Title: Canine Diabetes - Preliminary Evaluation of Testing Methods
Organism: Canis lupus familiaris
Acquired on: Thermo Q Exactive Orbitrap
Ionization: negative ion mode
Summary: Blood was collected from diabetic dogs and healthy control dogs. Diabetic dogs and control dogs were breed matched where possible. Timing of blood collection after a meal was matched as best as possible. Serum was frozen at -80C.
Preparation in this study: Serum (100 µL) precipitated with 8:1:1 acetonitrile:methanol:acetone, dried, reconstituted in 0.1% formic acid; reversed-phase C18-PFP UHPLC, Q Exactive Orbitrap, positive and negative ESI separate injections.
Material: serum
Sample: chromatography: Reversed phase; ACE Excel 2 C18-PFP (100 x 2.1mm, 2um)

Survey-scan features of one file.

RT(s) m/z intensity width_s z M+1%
201 445.093 8.8e4 3 - -
201 378.012 6.9e4 6 - -
201 128.981 1.1e5 231 - -
201 292.044 9.8e4 5 - -
201 198.077 9.3e4 4 - -
201 383.122 6.3e5 4 1 19
201 242.067 4.1e5 4 1 11
201 210.972 2.1e5 5 - -
201 186.087 2.0e5 4 - -
201 89.076 7.5e4 2 - -
201 147.066 3.7e5 5 1 7
201 310.024 2.5e5 6 - -
201 100.988 2.3e5 12 - -
201 354.014 1.3e5 5 - -
201 224.056 9.5e4 4 - -
201 135.030 7.7e4 6 - -
201 132.995 3.2e5 5 - -
201 131.999 7.3e4 5 - -
202 249.057 1.1e5 6 1 9
202 288.950 8.2e4 5 - -
202 196.062 8.0e4 4 - -
202 316.042 1.0e5 7 - -
202 325.997 8.0e4 6 - -
203 89.075 8.5e4 1 - -
204 92.007 2.0e5 4 - -
204 89.010 2.5e5 29 - -
205 121.030 1.6e5 18 - -
205 92.007 1.9e5 7 - -
207 89.075 8.6e4 4 - -
208 88.899 1.1e5 1 - -
208 89.077 7.4e4 2 - -
209 322.898 1.9e5 281 - -
211 100.988 1.4e5 7 - -
212 179.038 1.7e5 7 - -
213 92.007 1.7e5 3 - -
213 263.023 8.5e4 14 - -
214 89.075 1.1e5 2 - -
216 202.941 2.5e5 281 - -
218 89.076 1.2e5 2 - -
218 88.899 1.1e5 3 - -
218 129.019 1.4e5 12 - -
218 89.075 1.2e5 1 - -
218 88.901 8.2e4 5 - -
219 145.051 2.6e5 5 1 8
223 88.899 8.8e4 2 - -
223 162.059 1.6e5 5 - -
224 89.075 9.3e4 3 - -
224 100.988 1.5e5 13 - -
224 202.120 1.7e5 6 1 12
225 92.007 2.0e5 13 - -
227 219.077 1.3e5 5 1 16
228 142.051 1.4e5 6 - -
228 100.988 1.4e5 1 - -
228 89.076 7.5e4 1 - -
229 92.007 1.9e5 7 - -
229 100.988 1.2e5 1 - -
230 100.988 1.2e5 1 - -
231 150.963 1.1e5 292 - -
231 89.009 2.4e5 5 - -
231 208.917 7.7e4 223 - -
231 88.899 7.7e4 2 - -
232 89.075 7.4e4 3 - -
234 418.903 2.2e5 238 - -
234 89.075 8.4e4 2 - -
236 89.075 9.2e4 3 - -
236 100.988 1.4e5 9 - -
237 92.007 1.8e5 5 - -
237 89.009 2.4e5 6 - -
238 176.936 7.0e4 222 - -
239 88.900 7.7e4 1 - -
239 88.965 2.6e5 24 - -
242 185.043 1.2e5 5 - -
242 89.075 7.8e4 1 - -
243 88.965 2.3e5 4 - -
243 190.982 8.7e4 14 - -
244 189.990 1.2e5 15 - -
245 100.988 1.4e5 8 - -
245 300.963 9.2e4 14 - -
245 92.007 1.9e5 6 - -
245 89.075 9.9e4 2 - -
245 88.899 9.2e4 1 - -
246 89.010 2.6e5 25 - -
246 89.076 8.2e4 1 - -
246 88.966 2.2e5 2 - -
247 92.007 2.0e5 2 - -
248 187.978 3.3e5 14 - -
248 260.023 2.3e5 9 - -
249 89.076 9.3e4 1 - -
251 88.965 2.4e5 3 - -
251 92.007 1.8e5 4 - -
251 88.899 9.4e4 2 - -
252 89.075 1.4e5 3 - -
252 188.093 3.6e5 6 1 11
252 88.901 8.9e4 2 - -
253 92.007 1.8e5 1 - -
254 92.007 1.7e5 1 - -
254 88.899 1.1e5 2 - -
255 88.901 9.2e4 2 - -
255 89.077 7.6e4 2 - -
257 142.051 7.4e4 11 - -
258 115.040 2.0e5 15 - -
259 100.988 1.5e5 18 - -
259 92.007 2.1e5 8 - -
260 128.035 7.5e4 6 - -
263 89.075 1.3e5 3 - -
263 88.900 1.2e5 2 - -
263 89.077 8.7e4 2 - -
265 88.965 2.5e5 2 - -
267 88.966 2.3e5 2 - -
268 202.969 6.8e4 217 - -
269 89.075 7.7e4 1 - -
272 383.102 1.8e5 10 1 20
272 410.094 7.1e4 9 - -
272 144.103 1.3e5 9 - -
272 232.082 8.9e4 9 - -
272 316.101 6.9e4 8 - -
273 248.114 1.1e5 9 - -
273 292.104 1.1e5 8 - -
273 92.007 2.0e5 17 - -
273 188.093 1.4e5 8 - -
273 89.010 2.5e5 3 - -
273 404.081 1.3e5 8 1 16
274 100.988 1.8e5 77 - -
274 195.811 8.8e4 13 - -
274 89.075 7.7e4 2 - -
275 88.899 6.7e4 4 - -
275 88.966 2.3e5 7 - -
275 510.041 6.9e4 9 - -
276 197.808 9.1e4 12 - -
277 176.962 7.1e4 163 - -
278 232.974 2.8e5 28 - -
278 164.836 1.1e5 20 - -
279 162.839 3.4e5 21 - -
279 204.980 1.8e5 96 - -
279 131.035 3.1e5 7 - -
280 89.010 2.4e5 11 - -
280 160.842 3.9e5 20 - -
281 298.917 2.7e5 42 - -
282 255.822 8.1e4 12 - -
282 257.819 7.7e4 13 - -
283 88.899 9.4e4 3 - -
284 89.075 1.2e5 2 - -
284 278.980 7.3e4 139 - -
287 89.075 1.1e5 2 - -
288 92.007 1.9e5 8 - -
290 334.921 1.3e5 224 - -
291 88.899 9.0e4 2 - -
291 89.077 6.8e4 1 - -
291 88.965 2.3e5 14 - -
292 312.942 3.2e5 259 - -
292 89.009 2.6e5 9 - -
295 88.899 9.8e4 2 - -
296 89.075 1.1e5 3 - -
296 88.901 7.3e4 2 - -
296 92.007 1.8e5 2 - -
296 172.940 2.7e5 267 - -
297 224.963 7.3e4 162 - -
297 240.911 9.4e4 147 - -
298 198.936 1.8e5 219 - -
299 89.010 2.4e5 9 - -
303 196.921 1.0e5 153 - -
303 88.899 8.3e4 1 - -
305 240.928 1.5e5 163 - -
305 203.056 9.6e4 7 - -
306 89.075 8.4e4 2 - -
306 89.010 2.3e5 6 - -
306 88.899 1.0e5 2 - -
307 88.901 8.3e4 2 - -
307 89.077 7.1e4 1 - -
307 92.007 1.9e5 6 - -
309 222.947 1.1e5 228 - -
312 88.965 2.5e5 14 - -
312 88.899 8.1e4 1 - -
316 88.965 2.2e5 7 - -
316 88.899 8.8e4 2 - -
316 89.075 1.2e5 3 - -
317 134.994 2.8e5 297 - -
317 262.936 5.2e5 226 - -
318 228.960 3.8e5 286 - -
318 424.920 7.1e4 89 - -
320 88.900 7.4e4 2 - -
320 235.082 2.0e5 6 1 10
321 89.075 8.5e4 3 - -
321 284.917 8.4e4 152 - -
322 218.946 5.3e5 224 - -
322 89.077 6.6e4 2 - -
323 88.965 2.4e5 6 - -
324 92.007 2.0e5 18 - -
324 307.929 1.0e5 216 - -
326 88.899 8.5e4 2 - -
330 89.010 2.5e5 25 - -
330 92.007 1.9e5 1 - -
332 89.075 1.0e5 2 - -
333 88.899 1.0e5 2 - -
336 220.065 5.8e5 8 - -
337 88.966 2.2e5 1 - -
337 92.007 2.0e5 6 - -
338 89.075 9.9e4 3 - -
338 145.051 2.2e5 9 - -
338 92.007 1.8e5 2 - -
